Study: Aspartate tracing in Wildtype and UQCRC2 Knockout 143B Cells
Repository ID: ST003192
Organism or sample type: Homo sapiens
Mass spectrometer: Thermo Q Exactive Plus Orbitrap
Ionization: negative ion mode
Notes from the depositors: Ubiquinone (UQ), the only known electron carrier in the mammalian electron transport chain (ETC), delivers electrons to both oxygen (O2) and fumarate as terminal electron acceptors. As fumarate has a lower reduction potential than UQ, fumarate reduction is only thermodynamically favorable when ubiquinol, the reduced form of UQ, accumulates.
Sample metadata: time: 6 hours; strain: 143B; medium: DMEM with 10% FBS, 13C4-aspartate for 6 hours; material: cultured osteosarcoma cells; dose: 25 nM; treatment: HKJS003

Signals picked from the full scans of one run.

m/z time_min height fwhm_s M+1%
137.026 9.97 4.7e6 10 -
115.002 9.97 4.0e6 16 4
130.086 9.97 8.7e5 16 -
119.016 9.97 6.4e5 16 -
106.040 9.97 4.3e5 12 -
71.012 9.97 3.3e5 13 -
275.021 9.97 2.4e5 11 10
115.075 9.99 1.5e6 6 -
506.991 10.00 4.1e5 19 -
78.958 10.02 6.3e6 6 -
101.059 10.02 2.9e5 81 -
505.988 10.04 3.3e6 19 -
527.956 10.04 2.6e5 18 -
179.055 10.07 2.7e6 17 7
161.044 10.07 3.4e5 20 -
115.075 10.11 1.6e6 10 -
184.000 10.11 1.2e6 15 4
311.168 10.11 4.0e5 25 -
325.184 10.12 5.1e5 47 20
254.913 10.14 7.7e5 23 -
236.902 10.14 7.6e5 22 -
565.047 10.14 9.2e6 14 18
402.994 10.14 7.0e5 15 -
568.057 10.16 1.2e6 14 13
196.894 10.16 1.0e6 70 -
94.979 10.16 9.5e5 22 -
78.958 10.19 4.3e6 12 -
178.883 10.19 4.6e5 71 -
166.053 10.24 4.2e5 9 -
121.028 10.26 8.6e5 9 -
130.086 10.28 9.5e5 15 -
128.034 10.31 7.6e5 6 7
184.985 10.31 4.6e5 32 -
166.053 10.31 4.5e5 6 -
116.070 10.31 4.2e5 48 -
189.051 10.31 3.7e5 16 8
425.080 10.36 3.0e5 13 16
88.039 10.36 2.4e5 63 -
132.029 10.38 4.2e5 9 -
259.022 10.41 1.3e6 15 -
121.028 10.41 8.5e5 12 -
303.083 10.41 2.0e6 15 12
285.072 10.41 1.3e6 15 -
166.053 10.43 4.8e5 12 -
401.060 10.43 4.7e5 15 12
123.044 10.45 9.3e5 147 -
130.086 10.45 7.6e5 6 -
175.035 10.45 4.2e5 15 7
275.088 10.48 3.6e5 13 11
129.054 10.48 2.9e5 65 -
106.040 10.50 7.0e5 12 7
107.035 10.50 2.5e5 10 -
78.958 10.58 2.0e6 9 -
94.979 10.58 1.0e6 25 -
241.011 10.58 3.6e5 15 -
143.070 10.58 3.0e5 7 -
121.028 10.62 8.5e5 17 -
174.946 10.62 4.0e5 71 -
166.053 10.65 5.7e5 13 -
76.969 10.65 4.1e5 54 -
123.901 10.65 3.2e5 12 -
121.039 10.67 2.7e5 6 -
129.054 10.70 2.7e5 6 -
89.023 10.72 4.5e5 20 -
107.035 10.75 2.6e5 7 -
305.068 10.82 3.4e5 16 27
611.144 10.82 3.1e6 16 25
166.053 10.87 5.4e5 4 -
667.064 10.87 2.9e5 17 46
94.979 10.89 1.0e6 19 -
89.023 10.97 4.5e5 19 -
143.106 10.99 1.3e6 29 -
123.044 10.99 9.4e5 141 -
130.086 10.99 8.5e5 32 -
129.054 10.99 3.2e5 22 -
101.023 10.99 2.8e5 12 -
261.072 11.01 3.6e5 15 -
121.039 11.01 2.9e5 16 -
107.035 11.01 2.6e5 6 -
247.057 11.04 5.5e5 14 -
229.046 11.04 4.1e5 13 10
123.901 11.06 2.9e5 70 -
482.961 11.09 7.8e5 19 12
78.958 11.16 1.2e6 7 -
130.086 11.16 7.1e5 4 -
166.053 11.16 5.7e5 9 -
116.070 11.16 3.6e5 23 -
129.054 11.16 3.0e5 37 -
101.059 11.16 2.8e5 25 -
143.070 11.18 3.3e5 22 -
338.988 11.21 1.9e6 27 -
96.959 11.23 2.8e6 19 -
130.086 11.23 6.9e5 15 -
129.018 11.23 6.2e5 9 -
85.028 11.28 3.3e5 20 8
173.008 11.31 8.1e5 18 7
129.018 11.31 6.4e5 10 7
166.053 11.31 5.7e5 7 -
192.022 11.31 4.5e5 50 -
129.091 11.35 1.8e6 220 -
